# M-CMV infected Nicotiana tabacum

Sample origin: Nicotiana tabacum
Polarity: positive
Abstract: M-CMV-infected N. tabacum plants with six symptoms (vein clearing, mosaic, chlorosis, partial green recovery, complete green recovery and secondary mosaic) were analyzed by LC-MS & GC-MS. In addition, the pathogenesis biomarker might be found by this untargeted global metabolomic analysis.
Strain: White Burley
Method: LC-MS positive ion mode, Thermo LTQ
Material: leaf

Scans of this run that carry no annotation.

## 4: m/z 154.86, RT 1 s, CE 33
m/z | intensité
95.07 | 3
98.91 | 2
107.86 | 2
109.02 | 14
109.97 | 7
121.93 | 3
122.89 | 4
125.89 | 3
127.05 | 3
135.83 | 61
136.88 | 100
138.03 | 6
154.91 | 6

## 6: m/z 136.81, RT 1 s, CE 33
m/z | intensité
117.89 | 3
118.81 | 100
136.92 | 4

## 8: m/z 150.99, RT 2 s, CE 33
m/z | intensité
88.91 | 2
107.06 | 3
109.01 | 3
121.99 | 7
123.04 | 44
124.02 | 4
131.68 | 21
132.73 | 100
150.95 | 20

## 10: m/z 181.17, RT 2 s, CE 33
m/z | intensité
131.95 | 4
133.02 | 58
134.01 | 100
135.03 | 29
136.05 | 2
148.96 | 2
160.84 | 2
161.90 | 7
163.02 | 30
163.99 | 4

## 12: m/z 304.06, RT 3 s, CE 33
m/z | intensité
110.98 | 2
199.13 | 21
285.50 | 5
286.89 | 100

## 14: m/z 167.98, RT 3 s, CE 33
m/z | intensité
83.96 | 7
85.02 | 3
96.94 | 3
106.96 | 4
120.94 | 63
122.05 | 29
123.10 | 9
129.97 | 3
130.96 | 4
131.83 | 3
133.08 | 2
134.88 | 7
135.99 | 3
138.08 | 2
139.03 | 18
139.92 | 25
148.91 | 44
149.88 | 100
151.02 | 60
152.07 | 2
168.13 | 4

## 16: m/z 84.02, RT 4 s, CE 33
m/z | intensité
83.10 | 5
83.92 | 100

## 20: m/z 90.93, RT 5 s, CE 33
m/z | intensité
58.95 | 1
60.83 | 1
62.02 | 2
72.89 | 13
90.95 | 100

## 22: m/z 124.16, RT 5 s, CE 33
m/z | intensité
67.83 | 8
78.97 | 3
95.03 | 4
106.08 | 7
106.94 | 100
123.96 | 62

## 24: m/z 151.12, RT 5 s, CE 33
m/z | intensité
89.01 | 6
105.05 | 4
107.05 | 6
109.10 | 6
121.93 | 15
122.92 | 100
124.03 | 18
131.22 | 8
131.83 | 58
132.88 | 58
134.00 | 5
151.01 | 34

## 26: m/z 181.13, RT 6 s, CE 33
m/z | intensité
131.97 | 5
132.99 | 66
133.93 | 100
134.92 | 31
135.99 | 3
148.93 | 2
161.05 | 2
162.14 | 8
163.06 | 33
164.09 | 5

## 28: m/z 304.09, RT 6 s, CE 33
m/z | intensité
199.08 | 18
285.16 | 3
286.81 | 100

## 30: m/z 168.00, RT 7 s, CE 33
m/z | intensité
83.76 | 4
84.87 | 2
120.93 | 38
121.86 | 16
123.05 | 5
124.89 | 2
130.93 | 3
131.78 | 3
134.79 | 7
139.01 | 13
140.03 | 14
149.01 | 29
149.97 | 100
151.12 | 44
167.97 | 4

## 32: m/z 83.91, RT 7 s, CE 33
m/z | intensité
83.86 | 100

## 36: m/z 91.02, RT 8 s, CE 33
m/z | intensité
62.91 | 1
72.90 | 17
90.97 | 100

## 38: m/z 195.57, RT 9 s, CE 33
m/z | intensité
88.88 | 4
125.08 | 2
133.11 | 5
134.21 | 4
135.03 | 8
138.11 | 3
139.10 | 4
148.12 | 3
149.04 | 8
150.15 | 7
151.03 | 7
151.91 | 4
153.00 | 3
159.12 | 3
162.96 | 100
163.90 | 48
164.88 | 2
166.87 | 9
168.06 | 4
177.03 | 52
178.03 | 42
179.02 | 16
180.16 | 2
181.82 | 2

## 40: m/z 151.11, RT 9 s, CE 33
m/z | intensité
89.04 | 6
104.96 | 3
106.94 | 5
108.87 | 5
121.95 | 15
122.93 | 100
124.06 | 18
131.03 | 3
131.90 | 64
132.90 | 44
134.05 | 5
150.98 | 38

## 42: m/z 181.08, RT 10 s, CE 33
m/z | intensité
132.88 | 73
134.03 | 100
134.99 | 28
148.85 | 2
160.82 | 3
161.99 | 9
163.10 | 40
164.14 | 5

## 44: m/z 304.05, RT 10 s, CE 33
m/z | intensité
199.13 | 17
285.38 | 3
286.88 | 100

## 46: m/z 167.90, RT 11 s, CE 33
m/z | intensité
83.93 | 5
84.97 | 2
106.93 | 2
108.86 | 2
120.94 | 46
121.89 | 19
122.89 | 6
125.01 | 3
130.01 | 2
131.11 | 2
132.02 | 2
134.92 | 8
138.99 | 13
140.12 | 16
148.91 | 40
149.88 | 100
151.05 | 45
167.76 | 3

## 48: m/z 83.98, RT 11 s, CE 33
m/z | intensité
83.85 | 100

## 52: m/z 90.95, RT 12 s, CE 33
m/z | intensité
61.93 | 1
72.77 | 17
90.92 | 100

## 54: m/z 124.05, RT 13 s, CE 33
m/z | intensité
67.99 | 6
78.85 | 2
94.89 | 3
106.08 | 5
107.00 | 100
123.94 | 46

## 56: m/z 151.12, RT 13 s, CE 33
m/z | intensité
88.98 | 5
104.07 | 2
105.12 | 4
106.99 | 5
109.02 | 5
121.89 | 19
122.95 | 100
124.06 | 18
131.09 | 5
131.81 | 65
132.85 | 40
133.91 | 5
149.44 | 4
151.03 | 36

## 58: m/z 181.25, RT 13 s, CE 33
m/z | intensité
131.94 | 4
132.92 | 59
133.94 | 100
135.02 | 35
135.93 | 4
160.91 | 3
162.04 | 7
163.04 | 19
164.04 | 5

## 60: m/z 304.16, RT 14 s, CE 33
m/z | intensité
199.06 | 18
286.10 | 7
286.85 | 100

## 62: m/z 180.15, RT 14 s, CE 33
m/z | intensité
122.97 | 4
132.04 | 11
133.05 | 86
134.00 | 100
135.18 | 24
136.17 | 2
146.79 | 3
150.98 | 6
152.07 | 3
160.92 | 12
161.94 | 21
163.05 | 93
180.13 | 3

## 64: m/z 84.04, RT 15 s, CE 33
m/z | intensité
54.96 | 1
83.80 | 100

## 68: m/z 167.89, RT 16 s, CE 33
m/z | intensité
83.86 | 5
84.92 | 3
106.88 | 3
120.93 | 41
122.01 | 17
123.06 | 5
130.17 | 2
131.04 | 2
134.97 | 5
138.94 | 11
139.87 | 14
148.93 | 33
149.89 | 100
151.02 | 50
167.95 | 5

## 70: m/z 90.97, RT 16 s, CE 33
m/z | intensité
61.80 | 2
71.88 | 1
72.94 | 15
90.95 | 100

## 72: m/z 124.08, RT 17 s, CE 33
m/z | intensité
67.91 | 7
78.79 | 4
94.91 | 4
106.94 | 100
123.94 | 53

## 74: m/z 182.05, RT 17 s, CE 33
m/z | intensité
104.87 | 2
132.98 | 50
134.01 | 100
135.05 | 40
135.96 | 5
161.00 | 2
162.05 | 3
163.19 | 8
163.99 | 19
165.02 | 4

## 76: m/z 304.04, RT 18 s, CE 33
m/z | intensité
199.05 | 17
285.18 | 2
286.16 | 6
286.88 | 100

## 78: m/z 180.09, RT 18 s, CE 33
m/z | intensité
123.00 | 4
132.06 | 14
132.89 | 69
133.99 | 92
134.97 | 22
136.00 | 2
146.93 | 3
151.02 | 5
151.98 | 4
161.13 | 15
162.12 | 18
163.09 | 100
179.97 | 3

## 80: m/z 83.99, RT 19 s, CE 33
m/z | intensité
83.00 | 4
83.85 | 100

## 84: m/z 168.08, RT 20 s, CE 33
m/z | intensité
83.87 | 5
84.88 | 3
96.96 | 2
120.97 | 26
122.04 | 18
123.01 | 5
130.89 | 2
131.92 | 3
134.91 | 4
138.79 | 9
140.07 | 15
149.12 | 33
149.89 | 100
151.00 | 50
168.00 | 4

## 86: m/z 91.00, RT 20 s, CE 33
m/z | intensité
61.90 | 1
72.87 | 15
90.87 | 100

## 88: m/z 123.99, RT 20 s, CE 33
m/z | intensité
67.93 | 6
78.94 | 3
94.92 | 3
105.92 | 6
106.89 | 100
123.98 | 55

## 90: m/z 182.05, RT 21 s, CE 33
m/z | intensité
105.03 | 2
133.00 | 48
134.03 | 100
134.96 | 45
135.96 | 6
161.98 | 4
163.00 | 6
163.90 | 26
164.99 | 5

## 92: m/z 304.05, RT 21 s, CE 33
m/z | intensité
199.14 | 19
285.15 | 2
286.87 | 100

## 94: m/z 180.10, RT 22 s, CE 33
m/z | intensité
122.91 | 5
132.48 | 24
133.11 | 52
134.09 | 73
135.03 | 19
150.88 | 5
151.99 | 3
160.92 | 10
161.94 | 15
162.95 | 100
180.05 | 2

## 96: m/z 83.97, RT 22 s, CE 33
m/z | intensité
83.10 | 6
83.93 | 100

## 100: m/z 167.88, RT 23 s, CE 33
m/z | intensité
83.93 | 7
85.00 | 3
106.75 | 2
120.94 | 45
121.89 | 18
122.98 | 5
124.98 | 3
129.97 | 3
131.00 | 3
132.01 | 3
135.07 | 4
138.99 | 12
140.14 | 14
148.96 | 36
149.89 | 100
150.95 | 50
168.09 | 3

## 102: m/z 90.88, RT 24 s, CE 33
m/z | intensité
61.97 | 2
72.78 | 19
90.91 | 100

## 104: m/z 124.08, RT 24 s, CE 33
m/z | intensité
67.79 | 7
78.83 | 3
95.02 | 3
105.80 | 3
106.88 | 100
123.86 | 47

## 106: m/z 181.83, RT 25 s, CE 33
m/z | intensité
133.06 | 51
134.02 | 100
135.06 | 39
136.15 | 5
161.99 | 4
162.97 | 6
163.92 | 19
165.09 | 4

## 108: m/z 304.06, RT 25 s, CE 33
m/z | intensité
110.93 | 2
199.18 | 27
286.39 | 45
287.07 | 100

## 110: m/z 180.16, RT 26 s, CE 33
m/z | intensité
123.00 | 4
132.09 | 10
133.08 | 76
134.09 | 99
135.02 | 23
136.11 | 2
150.90 | 4
152.02 | 3
160.93 | 12
161.98 | 19
163.01 | 100
179.96 | 2

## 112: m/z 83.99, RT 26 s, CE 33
m/z | intensité
83.87 | 100

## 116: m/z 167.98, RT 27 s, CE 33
m/z | intensité
83.93 | 5
84.90 | 3
120.95 | 38
122.06 | 16
123.02 | 6
125.02 | 2
131.85 | 3
134.81 | 3
135.90 | 3
138.93 | 10
139.96 | 14
149.00 | 34
149.91 | 100
151.03 | 50
168.05 | 3

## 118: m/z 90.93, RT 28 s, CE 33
m/z | intensité
61.88 | 1
72.79 | 20
73.88 | 1
90.92 | 100
